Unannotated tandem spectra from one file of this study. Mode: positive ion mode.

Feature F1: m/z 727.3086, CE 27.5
0-8% at m/z 334.2064.
8-33% at m/z 417.0941.
33-100% at m/z 333.2032.

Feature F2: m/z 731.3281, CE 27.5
0-8% at m/z 554.2526	537.2542	423.2216	667.2760	612.2899	700.3154	553.2850	597.2723	315.3766	234.9499.
33-100% at m/z 731.3286	699.3008.

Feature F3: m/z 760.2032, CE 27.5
8-33% at m/z 347.0915	247.0754	275.0702	304.0731	365.1021	336.0992	319.0601	332.0681	351.1230	305.0805	320.1032	189.0700	293.1166	217.0648	321.1112.
33-100% at m/z 395.1127	319.0968	349.0709.

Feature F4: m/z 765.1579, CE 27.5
0-8% at m/z 402.0706	418.0970	458.1211.
8-33% at m/z 371.0523.
33-100% at m/z 417.0942.

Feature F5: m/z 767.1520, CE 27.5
0-8% at m/z 404.0604	151.0023	86.1042	405.0498	126.1574.
33-100% at m/z 403.0570.

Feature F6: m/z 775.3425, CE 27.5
8-33% at m/z 189.0070	131.0016	293.0542	317.1785	177.0069	437.0964	116.9863	56.9656	110.9756	279.0385	219.0174.
33-100% at m/z 321.0490	98.9758	715.3207	455.1071	158.9964	170.9964	149.0121.

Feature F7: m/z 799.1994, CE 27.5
0-8% at m/z 420.1125	460.1366	69.9028	404.0836.
8-33% at m/z 419.0528.
33-100% at m/z 419.1100	403.0788.

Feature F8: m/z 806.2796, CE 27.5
0-8% at m/z 283.1201	299.1469	297.1357	281.1132	121.0649	177.0778.
8-33% at m/z 378.1005	136.0757.
33-100% at m/z 298.1436.

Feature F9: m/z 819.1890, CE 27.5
0-8% at m/z 361.0681	422.0936	403.0775	85.0289	127.0390	371.0542	97.0290.
33-100% at m/z 421.0893.

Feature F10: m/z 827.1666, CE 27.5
0-8% at m/z 409.0584	423.0385	140.0019	464.0724	451.0709	441.0484	391.0458	450.0872	395.0435	153.0072	447.0385.
8-33% at m/z 116.9861	481.0801	427.0699	134.9965	504.0964.
33-100% at m/z 463.0694	98.9758.

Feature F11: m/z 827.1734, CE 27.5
0-8% at m/z 434.0709	522.9727	129.0699	383.7376	119.8578	119.8484	235.0207	386.3731.
33-100% at m/z 433.0679.

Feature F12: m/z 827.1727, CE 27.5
0-8% at m/z 434.0720	188.2094	331.9991	108.8740.
33-100% at m/z 433.0681.

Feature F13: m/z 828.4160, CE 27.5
0-8% at m/z 70.0659	106.0867	256.2636	102.0918	71.0863	275.2771.
8-33% at m/z 88.0763.
33-100% at m/z 274.2739.

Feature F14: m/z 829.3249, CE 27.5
0-8% at m/z 245.1154	455.1683	185.0418	470.1913	167.0704	203.0528	619.2530	471.2004	95.0109	113.0213	411.1778	395.1467	112.0138	159.0423.
8-33% at m/z 151.0754	153.0523.
33-100% at m/z 829.3248	189.0522.

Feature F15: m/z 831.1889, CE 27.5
0-8% at m/z 434.0924	474.1168	361.0678.
33-100% at m/z 433.0892	421.0892.

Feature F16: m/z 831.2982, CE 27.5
0-8% at m/z 438.1967	303.1201.
33-100% at m/z 437.1933.

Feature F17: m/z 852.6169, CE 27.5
0-8% at m/z 834.6068	539.3557	246.1817	268.2636.
8-33% at m/z 409.3062	440.2502	296.2584	228.1707	229.1546	86.0970	68.0503.
33-100% at m/z 86.0607	199.1442	312.1917	227.1390	607.4429	557.3658	522.3904.

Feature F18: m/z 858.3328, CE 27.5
0-8% at m/z 371.1849	339.1584	199.0384	351.0859	167.0703	79.0548	177.0909	67.0551	165.0912	81.0704	143.0492	163.0751	91.0547	93.0704.
8-33% at m/z 229.0495	151.0753.
33-100% at m/z 185.0597	135.0441.

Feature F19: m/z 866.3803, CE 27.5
0-8% at m/z 203.1065	188.0833	184.0884	305.1168	107.0495	200.0833	137.0598	165.0911	397.1640	177.0911.
8-33% at m/z 167.0703	215.1066	233.1171	369.1695	151.0754	189.0910	337.1432.
33-100% at m/z 275.1276.

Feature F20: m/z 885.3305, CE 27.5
0-8% at m/z 332.1928	578.1350.
8-33% at m/z 403.0790.
33-100% at m/z 331.1877	577.1313.

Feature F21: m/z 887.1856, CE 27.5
0-8% at m/z 439.0335	365.0329	457.0434	419.0444	519.0844	134.9965	437.0569	395.0441	454.0574.
8-33% at m/z 496.0675	98.9758	116.9862	534.1073	410.0683	428.0782.
33-100% at m/z 511.0912	478.0569	493.0802.

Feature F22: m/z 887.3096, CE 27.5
0-8% at m/z 677.2388	528.1831	79.0550	117.0702	297.9625	62.9180	289.1747.
33-100% at m/z 887.3086.

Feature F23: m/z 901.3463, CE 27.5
0-8% at m/z 167.0705	691.2728	497.1771	512.2001	513.2073	203.0530	185.0420	107.0498	95.0113	203.1074	721.2806	113.0215	165.0919.
8-33% at m/z 189.0521	287.1253	151.0753	195.0628.
33-100% at m/z 901.3453.

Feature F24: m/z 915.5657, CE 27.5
0-8% at m/z 217.0748	199.0643	280.0984	185.0485	203.0593	237.0434	267.0908	367.1789	223.0272	307.1569	226.0513	624.3662	262.0881	279.0878.
8-33% at m/z 331.1578	372.1847.
33-100% at m/z 349.1687	623.3618.

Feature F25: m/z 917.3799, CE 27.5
0-8% at m/z 395.1129	424.0450	151.0390	442.0572	492.0963	95.0858.
8-33% at m/z 317.0650	457.0801	465.1541	451.0701	469.0814	353.0649	591.2567	85.0290	329.0653	355.0816	71.0498.
33-100% at m/z 609.2691.

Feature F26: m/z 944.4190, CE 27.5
0-8% at m/z 70.0659	797.3134	105.0703	91.0547	132.0808	366.1659.
8-33% at m/z 133.0887.
33-100% at m/z 148.1120.

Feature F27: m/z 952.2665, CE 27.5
0-8% at m/z 351.0862	337.1067	335.0908	319.0599	382.1003	291.0651	307.0970	309.1125	234.0678	323.0923	262.0624.
8-33% at m/z 555.1499	363.0858	333.0757	305.0805	277.0858.
33-100% at m/z 381.0968	97.0290.

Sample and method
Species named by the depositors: Rostellularia procumbens
Acquired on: Q Exactive
Data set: Reference metabolome of Rostellularia procumbens, several tissues, redundant spectra removed
